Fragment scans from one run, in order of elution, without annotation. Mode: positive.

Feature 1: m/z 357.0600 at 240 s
339.0790 (rel. int. 100) | 268.9050 (rel. int. 30) | 340.1925 (rel. int. 27) | 267.0135 (rel. int. 11) | 245.1803 (rel. int. 10) | 321.1213 (rel. int. 9) | 297.1691 (rel. int. 9) | 133.0089 (rel. int. 9) | 285.0076 (rel. int. 8) | 322.1264 (rel. int. 8) | 227.0828 (rel. int. 8) | 115.0810 (rel. int. 8) | 283.1250 (rel. int. 7) | 315.0766 (rel. int. 7)

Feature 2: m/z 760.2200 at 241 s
184.0208 (rel. int. 100) | 505.1379 (rel. int. 87) | 281.0722 (rel. int. 80) | 283.0753 (rel. int. 39) | 488.7365 (rel. int. 36) | 742.4132 (rel. int. 36) | 282.0681 (rel. int. 35) | 431.1292 (rel. int. 34) | 743.3267 (rel. int. 27) | 429.0372 (rel. int. 24) | 624.7675 (rel. int. 24) | 503.1644 (rel. int. 22) | 725.1761 (rel. int. 22) | 504.1924 (rel. int. 20)

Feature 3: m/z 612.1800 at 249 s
357.0645 (rel. int. 100) | 355.0667 (rel. int. 57) | 356.0670 (rel. int. 40) | 221.0825 (rel. int. 27) | 287.0046 (rel. int. 26) | 285.0074 (rel. int. 25) | 149.0437 (rel. int. 19) | 299.0588 (rel. int. 17) | 281.0496 (rel. int. 15) | 286.0074 (rel. int. 14) | 402.9790 (rel. int. 13) | 301.0568 (rel. int. 13) | 239.0934 (rel. int. 12) | 223.0787 (rel. int. 9)

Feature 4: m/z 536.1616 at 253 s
299.0594 (rel. int. 100) | 281.0490 (rel. int. 67) | 149.0437 (rel. int. 46) | 415.0332 (rel. int. 36) | 344.9734 (rel. int. 25) | 359.0255 (rel. int. 14) | 167.0541 (rel. int. 13) | 221.0825 (rel. int. 10) | 223.0619 (rel. int. 10) | 341.0151 (rel. int. 8) | 239.0929 (rel. int. 6) | 520.9141 (rel. int. 5) | 326.9622 (rel. int. 4) | 225.0411 (rel. int. 3)

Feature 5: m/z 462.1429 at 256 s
445.1105 (rel. int. 100) | 444.1849 (rel. int. 19) | 453.1573 (rel. int. 11) | 443.4709 (rel. int. 4) | 457.4443 (rel. int. 3) | 403.2031 (rel. int. 3) | 453.9150 (rel. int. 3) | 427.1969 (rel. int. 3) | 326.0479 (rel. int. 3) | 432.2573 (rel. int. 2) | 399.0769 (rel. int. 2)

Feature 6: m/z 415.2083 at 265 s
119.0457 (rel. int. 100) | 295.0977 (rel. int. 28) | 397.2104 (rel. int. 11) | 406.1801 (rel. int. 9) | 132.9939 (rel. int. 8) | 277.0503 (rel. int. 8) | 126.9693 (rel. int. 7) | 406.8524 (rel. int. 6) | 398.2312 (rel. int. 4) | 279.0490 (rel. int. 4) | 247.1219 (rel. int. 4) | 327.1071 (rel. int. 3) | 280.0475 (rel. int. 3) | 371.2592 (rel. int. 3)

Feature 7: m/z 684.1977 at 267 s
359.0256 (rel. int. 100) | 341.0151 (rel. int. 58) | 149.0434 (rel. int. 44) | 225.0413 (rel. int. 41) | 285.0068 (rel. int. 41) | 221.0821 (rel. int. 38) | 355.0662 (rel. int. 26) | 239.0925 (rel. int. 18) | 281.0487 (rel. int. 18) | 91.0568 (rel. int. 17) | 167.0542 (rel. int. 16) | 299.0595 (rel. int. 15) | 400.9803 (rel. int. 13) | 324.9850 (rel. int. 9)

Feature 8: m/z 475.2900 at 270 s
419.2208 (rel. int. 100) | 457.2077 (rel. int. 31) | 458.2795 (rel. int. 21) | 363.1720 (rel. int. 15) | 466.4332 (rel. int. 13) | 416.2742 (rel. int. 12) | 445.2819 (rel. int. 10) | 415.1801 (rel. int. 6) | 418.3942 (rel. int. 4) | 420.4904 (rel. int. 2) | 431.1437 (rel. int. 2) | 237.9518 (rel. int. 2)

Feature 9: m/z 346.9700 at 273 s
329.1166 (rel. int. 100) | 330.1880 (rel. int. 20) | 107.9954 (rel. int. 14) | 317.1632 (rel. int. 12) | 338.1141 (rel. int. 12) | 287.1823 (rel. int. 6) | 319.1478 (rel. int. 6) | 277.1540 (rel. int. 6) | 247.1868 (rel. int. 5) | 301.2398 (rel. int. 5) | 312.2971 (rel. int. 4) | 249.1227 (rel. int. 4) | 311.2590 (rel. int. 4) | 217.1334 (rel. int. 3)

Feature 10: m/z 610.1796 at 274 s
355.0668 (rel. int. 100) | 285.0073 (rel. int. 36) | 221.0825 (rel. int. 27) | 299.0595 (rel. int. 23) | 149.0436 (rel. int. 15) | 281.0491 (rel. int. 14) | 239.0930 (rel. int. 14) | 400.9816 (rel. int. 10) | 415.0319 (rel. int. 8) | 418.9914 (rel. int. 7) | 344.9738 (rel. int. 6) | 91.0568 (rel. int. 4) | 167.0542 (rel. int. 4) | 268.9760 (rel. int. 3)

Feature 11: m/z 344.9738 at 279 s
328.0484 (rel. int. 100) | 108.0436 (rel. int. 67) | 268.9763 (rel. int. 26) | 310.0383 (rel. int. 24) | 270.9562 (rel. int. 9) | 239.0793 (rel. int. 5) | 317.0898 (rel. int. 5) | 207.1341 (rel. int. 4) | 253.0579 (rel. int. 3) | 258.0230 (rel. int. 2)

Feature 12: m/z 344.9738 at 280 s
328.0714 (rel. int. 100) | 329.1770 (rel. int. 18) | 327.1780 (rel. int. 14) | 301.9731 (rel. int. 6) | 239.0531 (rel. int. 4) | 330.0215 (rel. int. 3) | 336.8330 (rel. int. 3) | 310.2472 (rel. int. 3) | 108.1149 (rel. int. 3) | 179.0161 (rel. int. 2)

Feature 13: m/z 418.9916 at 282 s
401.1999 (rel. int. 100) | 363.1248 (rel. int. 55) | 389.1777 (rel. int. 44) | 275.0941 (rel. int. 21) | 402.1162 (rel. int. 11) | 400.3496 (rel. int. 11) | 359.2596 (rel. int. 10) | 265.3182 (rel. int. 8) | 409.6696 (rel. int. 8) | 403.0164 (rel. int. 7) | 375.1367 (rel. int. 7) | 293.1709 (rel. int. 6) | 127.1382 (rel. int. 6) | 307.1220 (rel. int. 5)

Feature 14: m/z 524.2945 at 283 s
506.2479 (rel. int. 100) | 339.2548 (rel. int. 52) | 507.2571 (rel. int. 27) | 184.0412 (rel. int. 13) | 515.0333 (rel. int. 9) | 515.8920 (rel. int. 8) | 387.8788 (rel. int. 8) | 481.2947 (rel. int. 8) | 480.1350 (rel. int. 7) | 512.6257 (rel. int. 5) | 438.6748 (rel. int. 5) | 489.1896 (rel. int. 5) | 464.2984 (rel. int. 5) | 494.3674 (rel. int. 5)

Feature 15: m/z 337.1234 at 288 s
319.1756 (rel. int. 100) | 320.1075 (rel. int. 25) | 318.2282 (rel. int. 22) | 337.1242 (rel. int. 21) | 301.1475 (rel. int. 18) | 309.1987 (rel. int. 14) | 302.2372 (rel. int. 11) | 307.1449 (rel. int. 9) | 279.2297 (rel. int. 7) | 275.2099 (rel. int. 6) | 250.9394 (rel. int. 6) | 267.3273 (rel. int. 6) | 295.1767 (rel. int. 5) | 265.0943 (rel. int. 5)

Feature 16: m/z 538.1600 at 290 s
301.0566 (rel. int. 100) | 299.0594 (rel. int. 81) | 149.0437 (rel. int. 74) | 417.0316 (rel. int. 63) | 283.0462 (rel. int. 59) | 281.0489 (rel. int. 56) | 300.0601 (rel. int. 38) | 346.9713 (rel. int. 34) | 521.9127 (rel. int. 28) | 151.0403 (rel. int. 23) | 282.0494 (rel. int. 22) | 167.0543 (rel. int. 20) | 522.9129 (rel. int. 17) | 306.8490 (rel. int. 16)

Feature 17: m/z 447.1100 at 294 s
431.0944 (rel. int. 100) | 429.2185 (rel. int. 21) | 430.2050 (rel. int. 14) | 417.1641 (rel. int. 11) | 438.0869 (rel. int. 4) | 343.0681 (rel. int. 4) | 174.8714 (rel. int. 4) | 411.1219 (rel. int. 3) | 438.9040 (rel. int. 3) | 119.1435 (rel. int. 3) | 306.9807 (rel. int. 2) | 403.3122 (rel. int. 2) | 428.2779 (rel. int. 2)

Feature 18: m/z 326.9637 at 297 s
326.9611 (rel. int. 100) | 133.0849 (rel. int. 76) | 98.9835 (rel. int. 14) | 177.1107 (rel. int. 11) | 134.0882 (rel. int. 4) | 221.1001 (rel. int. 3) | 174.9909 (rel. int. 3) | 221.1363 (rel. int. 3) | 133.0491 (rel. int. 3) | 151.0717 (rel. int. 3) | 285.0091 (rel. int. 2) | 308.0609 (rel. int. 2) | 311.9373 (rel. int. 2) | 310.1547 (rel. int. 2)

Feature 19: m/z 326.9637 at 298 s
309.1293 (rel. int. 100) | 133.0116 (rel. int. 98) | 250.9515 (rel. int. 69) | 221.0597 (rel. int. 58) | 177.0420 (rel. int. 56) | 89.0701 (rel. int. 26) | 239.0854 (rel. int. 26) | 310.1222 (rel. int. 19) | 283.1001 (rel. int. 19) | 265.1566 (rel. int. 8) | 174.9373 (rel. int. 8) | 308.1589 (rel. int. 6) | 318.0762 (rel. int. 6) | 133.9413 (rel. int. 3)

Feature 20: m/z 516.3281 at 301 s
499.2629 (rel. int. 100) | 498.2260 (rel. int. 82) | 507.6048 (rel. int. 46) | 481.1705 (rel. int. 25) | 401.8324 (rel. int. 13) | 463.0673 (rel. int. 12) | 480.2219 (rel. int. 10) | 455.1471 (rel. int. 8) | 484.2339 (rel. int. 8) | 494.6787 (rel. int. 8) | 486.2610 (rel. int. 8) | 379.8886 (rel. int. 7) | 426.9121 (rel. int. 7) | 454.2475 (rel. int. 6)

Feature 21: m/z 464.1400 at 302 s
322.8235 (rel. int. 100) | 404.9385 (rel. int. 58) | 180.8928 (rel. int. 31) | 445.9973 (rel. int. 21) | 306.8503 (rel. int. 11) | 164.9196 (rel. int. 11) | 332.1173 (rel. int. 8) | 222.1343 (rel. int. 8) | 178.8038 (rel. int. 8) | 292.8363 (rel. int. 8) | 299.2249 (rel. int. 7) | 301.1659 (rel. int. 7) | 327.6915 (rel. int. 7) | 142.9464 (rel. int. 7)

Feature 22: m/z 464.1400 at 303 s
447.1026 (rel. int. 100) | 446.1056 (rel. int. 77) | 429.1745 (rel. int. 31) | 420.1620 (rel. int. 20) | 434.3416 (rel. int. 12) | 404.2138 (rel. int. 9) | 455.6819 (rel. int. 9) | 428.3281 (rel. int. 7) | 344.1016 (rel. int. 6) | 415.8015 (rel. int. 5) | 454.7480 (rel. int. 5) | 460.4971 (rel. int. 5) | 339.3345 (rel. int. 5) | 386.0462 (rel. int. 4)

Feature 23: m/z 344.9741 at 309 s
327.1146 (rel. int. 100) | 328.1606 (rel. int. 83) | 326.1969 (rel. int. 15) | 328.9754 (rel. int. 10) | 317.9675 (rel. int. 10) | 302.9003 (rel. int. 7) | 301.2293 (rel. int. 6) | 315.0376 (rel. int. 4) | 233.1562 (rel. int. 4) | 299.1259 (rel. int. 4) | 118.1222 (rel. int. 3) | 257.9217 (rel. int. 3) | 239.1110 (rel. int. 3) | 340.1981 (rel. int. 3)

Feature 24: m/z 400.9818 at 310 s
383.1665 (rel. int. 100) | 384.2351 (rel. int. 89) | 392.6731 (rel. int. 75) | 300.1231 (rel. int. 27) | 371.2158 (rel. int. 21) | 374.8327 (rel. int. 19) | 386.1472 (rel. int. 16) | 301.2105 (rel. int. 16) | 299.1659 (rel. int. 15) | 359.9937 (rel. int. 14) | 357.0958 (rel. int. 14) | 341.1018 (rel. int. 12) | 365.2768 (rel. int. 12) | 339.2258 (rel. int. 10)

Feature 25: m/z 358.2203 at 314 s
300.8748 (rel. int. 100) | 298.8794 (rel. int. 36) | 280.8687 (rel. int. 26) | 318.8845 (rel. int. 15) | 282.8637 (rel. int. 15) | 186.8831 (rel. int. 14) | 299.8723 (rel. int. 12) | 206.8897 (rel. int. 12) | 282.9034 (rel. int. 8) | 264.8914 (rel. int. 7) | 133.0850 (rel. int. 6) | 288.0042 (rel. int. 6) | 205.8875 (rel. int. 5) | 208.8844 (rel. int. 5)

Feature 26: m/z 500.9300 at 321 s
459.8720 (rel. int. 100) | 477.8679 (rel. int. 14) | 483.9031 (rel. int. 11) | 483.1525 (rel. int. 6) | 459.0535 (rel. int. 4) | 387.0744 (rel. int. 4) | 482.2325 (rel. int. 3) | 406.8688 (rel. int. 3) | 440.9095 (rel. int. 2)

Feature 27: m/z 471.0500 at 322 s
336.9809 (rel. int. 100) | 240.9994 (rel. int. 79) | 222.9890 (rel. int. 61) | 174.9684 (rel. int. 52) | 357.0611 (rel. int. 41) | 211.0042 (rel. int. 30) | 192.9788 (rel. int. 28) | 355.0448 (rel. int. 21) | 267.0299 (rel. int. 19) | 237.0201 (rel. int. 16) | 296.0330 (rel. int. 15) | 337.0353 (rel. int. 14) | 325.0351 (rel. int. 14) | 339.0508 (rel. int. 14)

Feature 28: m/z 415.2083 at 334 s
119.0320 (rel. int. 100) | 295.0745 (rel. int. 26) | 397.1512 (rel. int. 12) | 277.0473 (rel. int. 9) | 133.0581 (rel. int. 7) | 126.9526 (rel. int. 6) | 398.0425 (rel. int. 6) | 406.1653 (rel. int. 4) | 279.0410 (rel. int. 4) | 406.8820 (rel. int. 3) | 247.1184 (rel. int. 3) | 91.0721 (rel. int. 2) | 327.0342 (rel. int. 2) | 301.0584 (rel. int. 2)

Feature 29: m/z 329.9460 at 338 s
312.0358 (rel. int. 100) | 288.9016 (rel. int. 35) | 311.2326 (rel. int. 28) | 312.9251 (rel. int. 21) | 254.0460 (rel. int. 8) | 321.1989 (rel. int. 7) | 163.0375 (rel. int. 5) | 307.0456 (rel. int. 5) | 320.3457 (rel. int. 5) | 299.2244 (rel. int. 5) | 295.2441 (rel. int. 5) | 294.2130 (rel. int. 4) | 252.0764 (rel. int. 4) | 229.1514 (rel. int. 4)

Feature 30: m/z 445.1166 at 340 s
429.0826 (rel. int. 100) | 403.8248 (rel. int. 14) | 436.6796 (rel. int. 12) | 158.9045 (rel. int. 11) | 427.1943 (rel. int. 10) | 428.2986 (rel. int. 9) | 340.9694 (rel. int. 5) | 350.8845 (rel. int. 5) | 415.1545 (rel. int. 3) | 404.9010 (rel. int. 3) | 421.8509 (rel. int. 3) | 437.2939 (rel. int. 2) | 351.8669 (rel. int. 2) | 331.0349 (rel. int. 2)

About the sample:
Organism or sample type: Homo sapiens
Mass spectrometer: LTQ Orbitrap Velos
Preparation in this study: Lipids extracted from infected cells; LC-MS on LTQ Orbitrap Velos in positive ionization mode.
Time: 12 h post-infection
Material: cells
Treatment: icSARS-CoV delta ORF6 mutant infection
Method: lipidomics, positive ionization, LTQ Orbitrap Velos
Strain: 2B4
Dose: MOI 5
Project: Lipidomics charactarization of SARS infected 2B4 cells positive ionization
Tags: proteomics
Repository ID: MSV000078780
